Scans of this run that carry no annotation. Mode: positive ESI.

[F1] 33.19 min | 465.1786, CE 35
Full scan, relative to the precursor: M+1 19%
strong (>30%): 187.997 205.054
weak (<5%): 146.073 261.035

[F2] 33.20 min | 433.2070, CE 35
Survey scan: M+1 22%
strong (>30%): 204.979
medium (5-30%): 146.057 188.080 351.403
weak (<5%): 405.350 407.494 418.126 419.098 423.453 424.996

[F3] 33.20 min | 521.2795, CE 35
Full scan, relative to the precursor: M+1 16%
strong (>30%): 261.132
medium (5-30%): 244.248 317.080 390.173 392.209 503.154 504.725
weak (<5%): 272.995 447.217 476.315 509.657

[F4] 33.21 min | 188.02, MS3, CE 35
strong (>30%): 145.963
medium (5-30%): 144.013
weak (<5%): 170.027

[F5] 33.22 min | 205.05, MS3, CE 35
strong (>30%): 188.017

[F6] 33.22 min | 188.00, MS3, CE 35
strong (>30%): 145.987
medium (5-30%): 144.041

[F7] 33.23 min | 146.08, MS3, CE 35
strong (>30%): 118.023

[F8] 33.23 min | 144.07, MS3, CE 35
strong (>30%): 117.074

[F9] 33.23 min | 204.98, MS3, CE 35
strong (>30%): 188.075

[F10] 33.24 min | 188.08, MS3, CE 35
strong (>30%): 146.080
weak (<5%): 144.210

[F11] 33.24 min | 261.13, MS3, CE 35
strong (>30%): 131.889
medium (5-30%): 86.042 198.038 243.357 244.244

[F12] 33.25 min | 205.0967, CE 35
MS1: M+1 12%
strong (>30%): 188.134

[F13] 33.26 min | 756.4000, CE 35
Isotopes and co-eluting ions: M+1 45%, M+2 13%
strong (>30%): 494.418
medium (5-30%): 364.296 400.264 466.477 476.347 641.650 738.494 739.532
weak (<5%): 235.167 339.279 351.358 379.384 381.276 382.305 407.356 477.372 513.433 641.027

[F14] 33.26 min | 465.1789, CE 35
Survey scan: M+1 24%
strong (>30%): 188.065 204.988
weak (<5%): 145.970 260.931 456.104

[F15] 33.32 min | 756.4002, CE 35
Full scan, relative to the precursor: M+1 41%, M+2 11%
strong (>30%): 494.470
medium (5-30%): 339.388 364.203 382.349 400.277 466.412 476.395 477.355 641.529 738.406 739.405
weak (<5%): 251.255 363.179 379.378 381.254 407.290 513.336 591.471

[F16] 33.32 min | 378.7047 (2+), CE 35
strong (>30%): 263.154 321.359 370.060 494.341
medium (5-30%): 226.069 264.163 305.343 312.829 339.289 355.937 361.081 370.835 476.434 495.338 513.340 514.321
weak (<5%): 477.417 609.480

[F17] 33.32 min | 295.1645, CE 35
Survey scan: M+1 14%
strong (>30%): 129.132 277.124
medium (5-30%): 147.003 182.077 259.207 278.293
weak (<5%): 130.095 232.129 249.146

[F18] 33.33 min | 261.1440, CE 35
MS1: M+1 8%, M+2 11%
strong (>30%): 132.057 244.189
medium (5-30%): 86.035 198.050 215.099 243.053

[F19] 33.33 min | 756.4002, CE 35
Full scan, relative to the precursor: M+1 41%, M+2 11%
strong (>30%): 494.350 495.366
medium (5-30%): 339.208 364.334 382.349 400.301 466.384 476.403 477.306 641.393 642.434 738.589 739.495
weak (<5%): 381.263 407.286 513.431 591.450 740.503

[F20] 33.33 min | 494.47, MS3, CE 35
strong (>30%): 476.368
medium (5-30%): 339.350 363.263 379.334 381.263 407.334 449.286 459.402 466.246 477.404
weak (<5%): 251.253 351.626 357.381 397.367 433.363 458.301

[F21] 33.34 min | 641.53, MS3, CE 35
strong (>30%): 364.540 379.356 623.659
medium (5-30%): 221.294 224.287 230.461 235.195 263.136 351.154 361.312 382.342 400.352 416.371 476.598 496.711 526.539
weak (<5%): 528.043 625.801

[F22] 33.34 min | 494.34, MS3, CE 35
strong (>30%): 476.421 477.420
medium (5-30%): 251.284 339.363 351.365 363.203 379.368 381.302 407.372 459.212 466.344
weak (<5%): 397.356 433.353 448.878 449.807 467.205

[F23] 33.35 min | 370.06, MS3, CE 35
strong (>30%): 263.180 321.283 361.096
medium (5-30%): 264.256 296.632 298.549 346.863 347.511 355.758 362.000
weak (<5%): 244.089 245.035 251.054 312.806 314.905

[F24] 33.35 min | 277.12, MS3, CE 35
strong (>30%): 128.991 231.123 259.152
medium (5-30%): 83.957 166.040

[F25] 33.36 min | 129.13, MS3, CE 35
strong (>30%): 83.924
medium (5-30%): 101.050
weak (<5%): 111.161

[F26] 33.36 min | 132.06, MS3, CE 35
strong (>30%): 86.032

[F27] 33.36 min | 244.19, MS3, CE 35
strong (>30%): 198.086
medium (5-30%): 169.047
weak (<5%): 86.109 216.059

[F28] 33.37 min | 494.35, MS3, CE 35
strong (>30%): 476.360 477.364
medium (5-30%): 339.092 363.228 379.391 381.275 407.297 466.414
weak (<5%): 251.200 351.541 433.355 448.910 459.419

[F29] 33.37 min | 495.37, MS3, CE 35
strong (>30%): 477.451
medium (5-30%): 340.232 357.225 364.299 408.239 467.424 478.413
weak (<5%): 323.256 358.457 363.371 380.478 381.298 398.109 417.553 450.517

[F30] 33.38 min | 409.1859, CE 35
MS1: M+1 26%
strong (>30%): 204.985
medium (5-30%): 188.102
weak (<5%): 146.062

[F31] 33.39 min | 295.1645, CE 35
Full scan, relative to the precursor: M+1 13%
strong (>30%): 129.090 277.141
medium (5-30%): 147.089 181.966 232.192 259.192 278.222
weak (<5%): 129.945

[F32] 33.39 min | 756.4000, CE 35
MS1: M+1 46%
strong (>30%): 494.379
medium (5-30%): 339.296 364.369 382.315 400.340 466.341 476.394 477.376 641.466 738.525 739.447
weak (<5%): 251.298 363.262 379.423 381.333 407.375 552.207 591.521

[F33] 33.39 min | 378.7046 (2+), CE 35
strong (>30%): 263.107 321.317 370.032 494.316
medium (5-30%): 226.085 305.249 312.749 355.781 356.415 361.178 370.960 476.364 495.379 513.334 514.276 609.411
weak (<5%): 244.217 400.210

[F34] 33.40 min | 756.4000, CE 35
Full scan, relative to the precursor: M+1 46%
strong (>30%): 494.332 495.414
medium (5-30%): 339.314 364.346 365.304 382.229 466.495 476.336 477.374 641.501 642.589 738.263 739.417 740.476
weak (<5%): 379.294 381.225 401.303 591.436

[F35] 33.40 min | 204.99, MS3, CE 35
strong (>30%): 188.044

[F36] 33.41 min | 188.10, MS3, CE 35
strong (>30%): 146.077
medium (5-30%): 144.086 170.105

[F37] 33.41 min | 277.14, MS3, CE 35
strong (>30%): 129.083
medium (5-30%): 83.952 166.026 231.098 259.042
weak (<5%): 138.966

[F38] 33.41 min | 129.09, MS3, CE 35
strong (>30%): 83.894
medium (5-30%): 100.908 111.001

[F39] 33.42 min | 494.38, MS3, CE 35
strong (>30%): 466.424 476.348 477.328
medium (5-30%): 339.208 363.344 379.426 381.366 407.409 449.428
weak (<5%): 251.292 348.387 357.317 433.527 458.045 459.281

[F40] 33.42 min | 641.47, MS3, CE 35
strong (>30%): 361.314 362.422 379.286 400.218
medium (5-30%): 242.244 251.266 299.958 343.422 344.430 382.237 458.477 540.726 624.682
weak (<5%): 263.103 537.837

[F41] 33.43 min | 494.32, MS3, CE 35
strong (>30%): 476.409 477.397
medium (5-30%): 339.311 357.454 363.300 379.448 381.219 407.299 433.364 459.413 466.456
weak (<5%): 234.308 322.140 345.379 351.338 361.312 397.643 449.362

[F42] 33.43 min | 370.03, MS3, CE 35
strong (>30%): 263.243 321.274 361.380
medium (5-30%): 239.004 264.348 312.723 321.971 346.811 355.820 360.725
weak (<5%): 129.114 209.106 251.327 253.053 296.446 315.933 329.268 338.945

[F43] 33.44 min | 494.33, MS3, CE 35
strong (>30%): 476.380 477.347
medium (5-30%): 339.405 363.443 381.268 407.485 449.282 466.496
weak (<5%): 226.186 228.181 231.017 251.029 260.228 322.092 357.358 366.331 382.532 467.416

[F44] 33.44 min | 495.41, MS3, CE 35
strong (>30%): 477.416 478.403
medium (5-30%): 250.895 252.142 363.225 382.496 408.255 441.572 459.595 460.284 467.461 493.867
weak (<5%): 415.375

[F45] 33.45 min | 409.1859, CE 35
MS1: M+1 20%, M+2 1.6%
strong (>30%): 204.990
medium (5-30%): 188.094
weak (<5%): 391.153 392.137 397.087

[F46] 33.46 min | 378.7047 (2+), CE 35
strong (>30%): 263.152 321.212 370.090 494.352
medium (5-30%): 226.131 251.167 264.217 305.207 312.656 321.860 355.933 361.219 370.765 476.366 495.405 513.363 514.336 609.421

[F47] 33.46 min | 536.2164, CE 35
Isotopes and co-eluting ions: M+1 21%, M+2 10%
strong (>30%): 188.114 205.015
medium (5-30%): 332.213
weak (<5%): 513.394 514.736 521.737 527.801

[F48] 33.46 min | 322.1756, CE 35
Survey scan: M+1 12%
strong (>30%): 247.001
medium (5-30%): 219.055
weak (<5%): 223.113

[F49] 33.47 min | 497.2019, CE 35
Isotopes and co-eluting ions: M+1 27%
strong (>30%): 205.022
medium (5-30%): 188.104 479.103
weak (<5%): 146.042 292.954 332.142 378.987 383.233 423.916

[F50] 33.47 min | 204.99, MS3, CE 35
strong (>30%): 188.085

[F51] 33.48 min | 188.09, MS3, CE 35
strong (>30%): 146.021
medium (5-30%): 144.014 169.964
weak (<5%): 160.065

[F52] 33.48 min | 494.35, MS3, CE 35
strong (>30%): 476.313 477.289
medium (5-30%): 339.260 357.400 363.316 379.224 381.418 407.392 433.395 449.401 459.479 466.378
weak (<5%): 251.106 322.266 361.447 362.139 364.310 448.626

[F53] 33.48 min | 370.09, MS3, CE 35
strong (>30%): 263.268 321.131 347.101 361.138
medium (5-30%): 131.085 191.798 227.121 313.106 340.214 347.806 352.838 355.718 356.321 361.921
weak (<5%): 231.212 264.059 296.291 301.389

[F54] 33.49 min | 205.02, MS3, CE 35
strong (>30%): 188.017
medium (5-30%): 188.633

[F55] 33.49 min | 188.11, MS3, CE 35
strong (>30%): 146.002
medium (5-30%): 143.972

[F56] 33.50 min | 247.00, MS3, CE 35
strong (>30%): 219.146

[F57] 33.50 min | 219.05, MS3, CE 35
strong (>30%): 120.022
medium (5-30%): 71.818
weak (<5%): 190.510

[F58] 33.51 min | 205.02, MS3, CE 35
strong (>30%): 188.045

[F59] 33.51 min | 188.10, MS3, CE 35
strong (>30%): 144.070 146.119
medium (5-30%): 145.515 170.038

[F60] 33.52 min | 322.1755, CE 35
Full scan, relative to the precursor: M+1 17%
strong (>30%): 247.000
medium (5-30%): 219.133
weak (<5%): 223.120

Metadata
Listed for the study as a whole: food metagenome, blank sample
Mass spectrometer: LTQ-FT (Thermo Fisher Scientific)
Sample: organism: food metagenome; food: Cheese (Parmesan)
Data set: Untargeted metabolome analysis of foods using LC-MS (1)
